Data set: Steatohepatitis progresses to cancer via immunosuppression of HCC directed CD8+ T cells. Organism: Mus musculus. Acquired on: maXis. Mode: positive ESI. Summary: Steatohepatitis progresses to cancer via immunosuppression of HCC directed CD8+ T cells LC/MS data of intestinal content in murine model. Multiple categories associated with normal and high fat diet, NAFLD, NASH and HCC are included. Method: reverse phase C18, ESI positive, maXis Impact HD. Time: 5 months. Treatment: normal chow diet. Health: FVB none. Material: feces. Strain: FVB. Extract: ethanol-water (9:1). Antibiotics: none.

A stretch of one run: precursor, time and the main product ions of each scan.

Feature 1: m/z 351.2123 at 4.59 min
    143.0917 / 27.9
    287.2014 / 18.6
    288.1806 / 21.9
    290.1898 / 18.6
    300.1559 / 17.7
    303.0807 / 19.5
    305.0862 / 19.5
    332.1957 / 32.1
    349.2068 / 29.8
    351.2131 / 100.0

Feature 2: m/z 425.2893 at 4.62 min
    161.0939 / 37.6
    173.1310 / 38.3
    353.2347 / 71.5
    360.2146 / 42.9
    371.2550 / 100.0
    389.2664 / 74.5
    406.2763 / 60.2
    408.7422 / 36.8
    423.2369 / 54.2
    425.2852 / 85.8

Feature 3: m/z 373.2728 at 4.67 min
    147.1240 / 27.1
    163.1144 / 43.5
    168.1079 / 30.8
    177.1086 / 22.4
    293.2141 / 26.2
    332.6765 / 24.8
    341.1167 / 21.0
    355.2603 / 87.4
    371.2560 / 28.0
    373.2697 / 100.0

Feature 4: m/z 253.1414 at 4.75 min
    175.0377 / 16.7
    180.0299 / 10.0
    184.1102 / 13.1
    207.0656 / 53.5
    211.0223 / 11.5
    225.0656 / 12.8
    227.0354 / 9.7
    230.1758 / 9.7
    250.1485 / 7.9
    253.1402 / 100.0

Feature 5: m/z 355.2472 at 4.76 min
    81.0688 / 3.7
    159.1146 / 5.7
    265.2499 / 5.6
    305.1315 / 12.7
    309.6613 / 4.1
    335.2215 / 6.5
    339.2931 / 4.8
    340.1904 / 3.9
    353.2314 / 19.1
    355.2445 / 100.0

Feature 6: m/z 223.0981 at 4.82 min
    100.0826 / 8.0
    111.1057 / 7.7
    140.0731 / 12.9
    145.0282 / 47.6
    155.0415 / 8.7
    165.0575 / 8.4
    177.0555 / 100.0
    179.1259 / 10.9
    179.1679 / 9.3
    182.0929 / 8.7

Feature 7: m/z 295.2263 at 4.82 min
    151.1128 / 97.1
    202.0906 / 45.7
    243.2138 / 50.0
    253.1299 / 50.0
    268.1145 / 54.3
    277.2133 / 100.0
    280.8571 / 47.1
    282.1540 / 45.7
    284.0948 / 45.7
    285.1268 / 45.7

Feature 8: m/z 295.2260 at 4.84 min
    107.0694 / 45.0
    125.0975 / 86.2
    135.0918 / 68.8
    150.1112 / 60.0
    151.1088 / 45.0
    181.1263 / 62.5
    244.1552 / 46.2
    277.2109 / 98.7
    293.1491 / 85.0
    295.2238 / 100.0

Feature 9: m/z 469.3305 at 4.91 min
    173.1343 / 31.0
    175.1499 / 32.3
    199.1490 / 27.0
    201.1662 / 25.7
    449.3327 / 44.7
    451.3243 / 39.8
    453.2995 / 29.6
    467.0972 / 38.5
    467.3425 / 41.6
    469.3279 / 100.0

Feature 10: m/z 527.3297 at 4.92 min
    84.0797 / 19.7
    184.0725 / 32.3
    331.0821 / 43.1
    406.3194 / 20.4
    475.3430 / 19.3
    489.2879 / 28.2
    512.3422 / 29.7
    524.3042 / 29.0
    525.3377 / 22.3
    527.3296 / 100.0

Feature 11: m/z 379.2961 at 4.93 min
    175.1044 / 13.1
    237.1323 / 7.0
    291.1171 / 13.7
    295.2315 / 7.7
    359.1853 / 10.2
    359.2695 / 9.3
    361.2894 / 10.5
    377.2247 / 12.3
    377.2744 / 16.5
    379.2932 / 100.0

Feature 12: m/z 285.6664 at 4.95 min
    206.1137 / 33.5
    215.1201 / 33.1
    224.1254 / 100.0
    233.1302 / 41.4
    242.1350 / 50.7
    251.1408 / 63.3
    260.1472 / 93.9
    263.1530 / 21.7
    272.1583 / 28.0
    274.1570 / 18.3

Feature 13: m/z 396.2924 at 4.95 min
    255.1752 / 21.7
    273.1864 / 28.6
    330.2381 / 32.7
    358.2697 / 17.9
    359.2670 / 44.1
    360.2433 / 19.6
    376.2740 / 18.5
    377.2783 / 100.0
    378.2868 / 39.9
    396.2928 / 79.2

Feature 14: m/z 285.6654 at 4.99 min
    206.1119 / 21.1
    215.1196 / 41.0
    224.1239 / 100.0
    233.1315 / 40.5
    242.1355 / 54.6
    251.1418 / 45.9
    260.1475 / 55.2
    263.1528 / 23.6
    272.1564 / 60.0
    274.1614 / 31.0

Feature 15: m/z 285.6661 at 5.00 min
    206.1126 / 36.2
    215.1195 / 89.6
    224.1261 / 95.1
    233.1300 / 55.5
    242.1343 / 39.3
    251.1413 / 88.9
    260.1477 / 100.0
    263.1517 / 32.6
    272.1568 / 63.7
    274.1568 / 44.5

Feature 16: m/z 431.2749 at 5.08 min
    159.1150 / 100.0
    161.1338 / 66.7
    183.0360 / 65.2
    189.1292 / 60.9
    202.1601 / 97.1
    257.1988 / 66.7
    355.2515 / 75.4
    373.2815 / 82.6
    398.2823 / 79.7
    429.2389 / 95.6

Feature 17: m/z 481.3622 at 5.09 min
    136.0573 / 10.9
    445.3365 / 12.4
    461.2630 / 12.1
    463.3546 / 32.8
    464.3511 / 12.0
    467.3247 / 13.2
    478.3240 / 31.7
    479.2843 / 13.6
    479.3342 / 19.9
    481.3629 / 100.0

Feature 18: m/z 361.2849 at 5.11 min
    131.0840 / 17.0
    165.0917 / 14.1
    273.1885 / 18.7
    339.2242 / 12.9
    341.2363 / 20.6
    341.3139 / 12.7
    342.2490 / 20.8
    359.2267 / 17.2
    359.2505 / 17.5
    361.2831 / 100.0

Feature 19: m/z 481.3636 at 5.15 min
    237.1561 / 5.8
    445.3368 / 10.4
    461.3340 / 6.1
    462.3350 / 6.4
    463.3528 / 33.3
    464.3582 / 9.3
    478.3333 / 14.2
    479.2962 / 11.0
    479.3388 / 22.3
    481.3643 / 100.0

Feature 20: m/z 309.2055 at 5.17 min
    120.0824 / 9.7
    194.1072 / 9.4
    262.1924 / 8.8
    263.2046 / 10.3
    267.0576 / 9.4
    270.1641 / 12.1
    274.1972 / 12.9
    280.0532 / 10.6
    293.2067 / 9.4
    309.2047 / 100.0

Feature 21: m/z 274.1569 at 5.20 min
    149.1341 / 22.6
    215.1223 / 50.4
    224.1236 / 100.0
    227.1238 / 25.2
    233.1302 / 82.8
    235.1160 / 29.6
    253.1722 / 22.6
    263.1500 / 86.7
    272.1532 / 52.6
    274.1573 / 24.3

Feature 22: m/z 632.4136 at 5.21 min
    159.1191 / 7.5
    355.2648 / 17.8
    379.3068 / 7.0
    411.2216 / 16.0
    429.2355 / 20.0
    432.1888 / 8.2
    447.2423 / 30.5
    448.2419 / 12.8
    605.3970 / 8.0
    632.4153 / 100.0

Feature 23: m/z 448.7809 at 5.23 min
    131.0895 / 15.5
    161.1313 / 23.0
    165.1262 / 17.5
    389.2649 / 14.0
    429.2296 / 27.5
    429.3411 / 12.5
    437.2743 / 46.5
    446.2737 / 100.0
    446.7856 / 88.2
    447.2379 / 63.2

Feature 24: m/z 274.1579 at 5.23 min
    224.1263 / 100.0
    229.0703 / 25.3
    233.1325 / 93.8
    245.1347 / 50.0
    250.1306 / 30.2
    255.1663 / 45.7
    260.1474 / 51.2
    263.1469 / 77.1
    272.1547 / 93.8
    274.1584 / 29.6

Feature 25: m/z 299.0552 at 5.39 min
    97.0996 / 5.3
    117.0721 / 4.8
    123.1145 / 7.0
    133.0995 / 5.9
    153.0163 / 6.4
    181.0103 / 10.2
    206.0924 / 5.7
    253.1946 / 6.0
    256.0825 / 4.9
    299.0534 / 100.0

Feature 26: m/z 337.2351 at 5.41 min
    95.0840 / 13.5
    135.1167 / 14.9
    167.0908 / 11.5
    239.1094 / 100.0
    240.1105 / 25.9
    257.1362 / 15.2
    273.2176 / 12.7
    316.1828 / 23.9
    335.2729 / 11.8
    337.2367 / 71.8

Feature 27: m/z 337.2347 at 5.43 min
    123.0452 / 31.2
    166.0789 / 39.3
    210.7666 / 15.4
    229.0852 / 17.8
    239.1083 / 100.0
    240.1164 / 17.8
    290.2230 / 16.2
    309.2193 / 16.6
    318.2536 / 15.8
    337.2395 / 43.7

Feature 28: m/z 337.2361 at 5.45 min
    142.8646 / 16.4
    151.1056 / 24.5
    167.0272 / 20.9
    194.0948 / 15.0
    203.1753 / 14.1
    223.1470 / 15.5
    239.1043 / 100.0
    247.1333 / 19.5
    317.1889 / 14.1
    335.2722 / 28.2

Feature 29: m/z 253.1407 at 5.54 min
    187.0521 / 13.4
    197.0493 / 18.9
    221.1596 / 14.3
    223.1204 / 14.7
    226.1499 / 14.7
    227.1092 / 19.8
    232.1220 / 26.9
    241.0664 / 14.3
    245.1230 / 16.0
    253.1394 / 100.0

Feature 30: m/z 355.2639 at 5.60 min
    109.0998 / 12.4
    156.0797 / 8.0
    211.1470 / 15.1
    235.0753 / 7.9
    245.2305 / 10.8
    247.1659 / 11.9
    248.1258 / 8.8
    261.1840 / 9.0
    353.2275 / 20.5
    355.2658 / 100.0
